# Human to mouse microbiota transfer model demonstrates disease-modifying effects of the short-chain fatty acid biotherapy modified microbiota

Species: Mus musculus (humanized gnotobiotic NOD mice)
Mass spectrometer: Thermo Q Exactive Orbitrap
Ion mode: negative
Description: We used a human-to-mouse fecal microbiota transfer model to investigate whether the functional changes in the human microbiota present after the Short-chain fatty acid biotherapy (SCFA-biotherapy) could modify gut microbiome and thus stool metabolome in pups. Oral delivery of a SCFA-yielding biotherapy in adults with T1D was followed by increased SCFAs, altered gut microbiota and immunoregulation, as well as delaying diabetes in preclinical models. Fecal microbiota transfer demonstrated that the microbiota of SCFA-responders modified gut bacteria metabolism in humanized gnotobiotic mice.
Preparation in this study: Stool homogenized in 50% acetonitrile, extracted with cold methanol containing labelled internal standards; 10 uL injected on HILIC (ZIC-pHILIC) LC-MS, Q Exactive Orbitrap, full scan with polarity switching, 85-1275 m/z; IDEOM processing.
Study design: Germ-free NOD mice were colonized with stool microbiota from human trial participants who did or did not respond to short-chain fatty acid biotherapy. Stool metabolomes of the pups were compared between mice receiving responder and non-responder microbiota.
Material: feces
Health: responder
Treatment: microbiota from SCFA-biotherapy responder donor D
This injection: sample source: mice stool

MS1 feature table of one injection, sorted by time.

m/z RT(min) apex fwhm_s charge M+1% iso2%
433.1805 16.34 4.8e5 28 - - -
371.0826 16.34 4.6e5 15 - - -
247.0303 16.37 3.1e5 15 - - -
230.0305 16.38 2.7e6 16 1 11 -
291.1196 16.38 5.6e5 27 - - -
130.5247 16.38 4.9e5 14 - - -
114.5116 16.38 2.9e5 14 - - -
272.0770 16.40 3.2e5 18 - - -
168.0302 16.41 9.5e5 17 1 8 -
381.2141 16.41 8.5e5 17 1 27 -
300.0126 16.41 7.3e5 18 - - -
267.9864 16.41 3.1e5 17 - - -
437.1409 16.41 3.0e5 16 - - -
140.9788 16.43 4.0e5 78 - - -
122.0247 16.43 3.8e5 24 - - -
325.0921 16.45 7.4e5 17 - - -
298.0805 16.45 3.0e5 16 - - -
189.0040 16.46 3.5e5 16 - - -
277.0756 16.46 2.8e5 23 - - -
315.1311 16.48 1.8e6 19 - - -
260.1250 16.48 1.1e6 16 1 10 -
297.9908 16.48 2.9e5 13 - - -
327.0832 16.49 2.6e6 15 1 15 -
260.0345 16.49 1.3e6 15 1 11 6
178.0720 16.49 9.4e5 17 - - -
739.4968 16.49 3.4e5 93 - - -
276.0723 16.51 2.1e6 23 - - -
322.0777 16.51 6.1e5 17 - - -
314.0283 16.51 4.5e5 19 - - -
172.9256 16.51 3.6e5 58 - - -
365.0386 16.51 3.3e5 17 1 31 -
238.8865 16.51 3.0e5 63 - - -
323.1457 16.54 3.2e5 23 - - -
251.1399 16.54 3.1e5 16 - - -
261.1455 16.55 9.5e5 17 - - -
161.0089 16.55 4.6e5 13 - - -
438.7715 16.55 3.8e5 33 - - -
405.1541 16.55 2.9e5 15 - - -
367.1983 16.57 1.1e6 16 1 23 -
320.8442 16.57 6.0e5 48 - - -
274.1047 16.58 8.3e5 20 - - -
276.8535 16.58 8.0e5 48 - - -
254.8609 16.58 7.4e5 58 - - -
295.1297 16.58 6.0e5 15 1 23 -
274.1405 16.58 4.5e5 18 - - -
200.9418 16.60 8.3e5 106 - - -
338.8158 16.60 6.3e5 40 - - -
352.0883 16.60 5.4e5 29 - - -
420.7997 16.60 3.5e5 38 - - -
116.9506 16.60 3.1e5 9 - - -
536.7287 16.60 3.1e5 25 - - -
290.0880 16.61 2.0e6 16 - - -
398.8173 16.61 9.3e5 37 - - -
187.0247 16.61 8.8e5 15 - - -
170.9699 16.61 6.5e5 16 - - -
133.0027 16.61 5.7e5 6 - - -
238.8590 16.63 2.2e6 42 - - -
133.0313 16.63 7.0e5 5 - - -
133.0040 16.63 5.8e5 14 - - -
488.3086 16.63 4.4e5 161 - - -
133.0225 16.63 4.2e5 8 - - -
119.0016 16.63 3.8e5 52 - - -
116.9734 16.63 3.0e5 14 - - -
353.0718 16.64 1.5e6 35 1 17 -
292.8275 16.64 1.0e6 39 - - -
374.7727 16.64 8.0e5 28 - - -
132.9963 16.64 7.0e5 7 - - -
141.9736 16.64 6.9e5 63 - - -
116.9447 16.64 3.3e5 11 - - -
116.9510 16.64 2.7e5 18 - - -
300.8595 16.66 4.6e5 41 - - -
176.9860 16.66 4.1e5 13 - - -
260.9055 16.67 2.6e6 51 - - -
216.9157 16.67 2.0e6 48 - - -
138.9414 16.67 1.4e6 101 - - -
139.5029 16.67 1.2e6 15 - - -
436.7733 16.67 8.7e5 36 - - -
217.0049 16.67 8.0e5 16 - - -
260.0414 16.67 7.9e5 14 - - -
400.8155 16.67 3.0e5 32 - - -
118.9636 16.67 2.9e5 55 - - -
382.8432 16.67 2.8e5 18 - - -
430.7390 16.67 2.7e5 29 - - -
280.0130 16.69 2.7e6 15 1 11 -
336.8180 16.69 2.1e6 39 1 6 -
200.9031 16.69 9.9e5 56 - - -
156.9388 16.69 5.4e5 68 - - -
358.7990 16.69 5.0e5 42 - - -
360.8616 16.69 3.5e5 45 - - -
156.9519 16.69 3.4e5 71 - - -
218.9136 16.69 3.2e5 49 - - -
298.8615 16.70 1.8e6 45 - - -
182.9312 16.70 1.5e6 79 - - -
90.9712 16.70 1.2e6 7 - - -
331.1261 16.70 5.5e5 16 - - -
254.8723 16.70 5.0e5 32 - - -
262.9033 16.70 4.3e5 40 - - -
118.9576 16.72 2.3e6 63 - - -
172.9170 16.72 2.1e6 89 - - -
177.9313 16.72 7.1e5 47 1 13 22
156.9135 16.72 5.9e5 45 - - -
317.9690 16.72 5.2e5 14 - - -
282.8877 16.72 3.8e5 48 - - -
219.9920 16.72 3.7e5 15 - - -
376.7713 16.72 3.2e5 29 - - -
294.8255 16.73 3.5e5 33 - - -
117.9629 16.77 4.3e5 58 - - -
273.0615 16.78 7.8e5 18 - - -
513.3288 16.78 7.6e5 89 - - -
222.8850 16.78 5.2e5 50 - - -
162.9536 16.80 3.1e5 68 - - -
394.1839 16.81 4.8e5 26 1 28 -
145.0141 16.81 3.7e5 15 - - -
715.4713 16.81 3.4e5 99 - - -
229.0465 16.81 3.0e5 21 - - -
193.0352 16.83 1.1e6 37 - - -
255.0752 16.83 6.0e5 14 - - -
217.1192 16.86 2.1e6 16 - - -
451.3286 16.86 1.4e6 93 - - -
713.4735 16.86 6.1e5 129 1 46 -
279.0174 16.87 7.0e5 18 - - -
283.0814 16.87 6.0e5 15 - - -
225.1608 16.87 5.2e5 344 - - -
677.4962 16.87 5.2e5 67 - - -
194.9968 16.87 3.6e5 18 - - -
245.1254 16.89 2.6e6 14 1 10 -
179.0560 16.92 7.6e5 16 - - -
217.0352 16.93 7.5e5 18 - - -
544.1879 16.95 4.3e5 26 - - -
360.1346 16.95 3.7e5 17 - - -
446.1891 16.95 3.6e5 15 - - -
253.0386 16.96 2.3e6 16 - - -
241.0023 16.96 3.9e5 19 - - -
287.0522 16.98 1.1e6 19 1 17 -
247.1299 16.98 6.9e5 28 - - -
317.1771 16.98 3.6e5 4 - - -
224.0563 16.98 2.8e5 19 - - -
289.1517 17.01 2.8e6 15 1 14 -
307.0717 17.01 2.1e6 16 - - -
395.0566 17.01 8.3e5 16 - - -
503.1612 17.01 7.8e5 45 - - -
317.2176 17.01 4.8e5 6 - - -
345.0273 17.02 5.4e5 16 - - -
449.0238 17.02 4.8e5 15 - - -
275.0885 17.02 4.8e5 16 - - -
530.9686 17.02 3.5e5 13 - - -
437.0471 17.02 2.8e5 12 - - -
277.1403 17.04 6.6e5 27 - - -
397.2090 17.04 5.5e5 17 - - -
327.1077 17.04 5.0e5 12 - - -
592.9694 17.04 4.1e5 18 - - -
317.1966 17.05 6.9e5 15 - - -
477.0400 17.05 5.7e5 13 - - -
493.0140 17.07 1.5e6 16 1 15 26
515.1245 17.07 7.1e5 29 - - -
657.2802 17.07 4.8e5 13 - - -
455.1890 17.07 4.7e5 27 - - -
457.0583 17.07 3.6e5 12 - - -
433.0496 17.07 3.0e5 15 - - -
455.0582 17.08 1.7e6 16 - - -
299.1358 17.08 1.4e6 15 - - -
711.2112 17.08 1.2e6 13 1 42 24
263.1147 17.08 7.3e5 19 - - -
452.3318 17.08 4.4e5 82 - - -
439.0843 17.08 4.2e5 13 - - -
158.0696 17.08 3.2e5 10 - - -
433.1926 17.08 3.1e5 15 - - -
343.1446 17.08 2.9e5 15 - - -
96.9696 17.10 9.5e5 87 - - -
301.0561 17.10 5.8e5 19 - - -
749.1657 17.10 4.6e5 12 - - -
991.4070 17.10 3.1e5 9 - - -
377.0855 17.12 1.6e6 16 1 17 -
351.0387 17.12 4.8e5 34 - - -
695.2364 17.12 3.6e5 12 - - -
347.1211 17.13 5.8e5 14 - - -
390.1449 17.13 4.5e5 17 - - -
317.1856 17.15 1.4e6 13 - - -
450.2094 17.15 8.6e5 21 - - -
358.1041 17.15 3.4e5 16 - - -
456.0614 17.15 3.2e5 15 - - -
372.1038 17.15 3.0e5 8 - - -
95.9856 17.16 3.0e6 18 - - -
322.0777 17.16 9.9e5 16 - - -
415.1207 17.16 3.1e5 9 - - -
291.1560 17.18 7.5e5 14 - - -
340.1313 17.18 6.6e5 15 - - -
259.0231 17.19 5.9e5 15 - - -
389.1313 17.19 3.0e5 17 - - -
438.1255 17.21 5.1e5 28 - - -
400.1467 17.22 7.9e5 16 - - -
304.1153 17.22 3.8e5 11 - - -
261.0727 17.22 3.3e5 16 - - -
419.1776 17.22 3.2e5 24 - - -
336.0937 17.22 2.8e5 32 - - -
389.1674 17.24 8.2e5 21 - - -
333.1418 17.24 8.0e5 15 1 17 -
325.1071 17.24 7.7e5 14 - - -
380.0767 17.24 5.4e5 16 - - -
317.2068 17.27 4.4e5 6 - - -
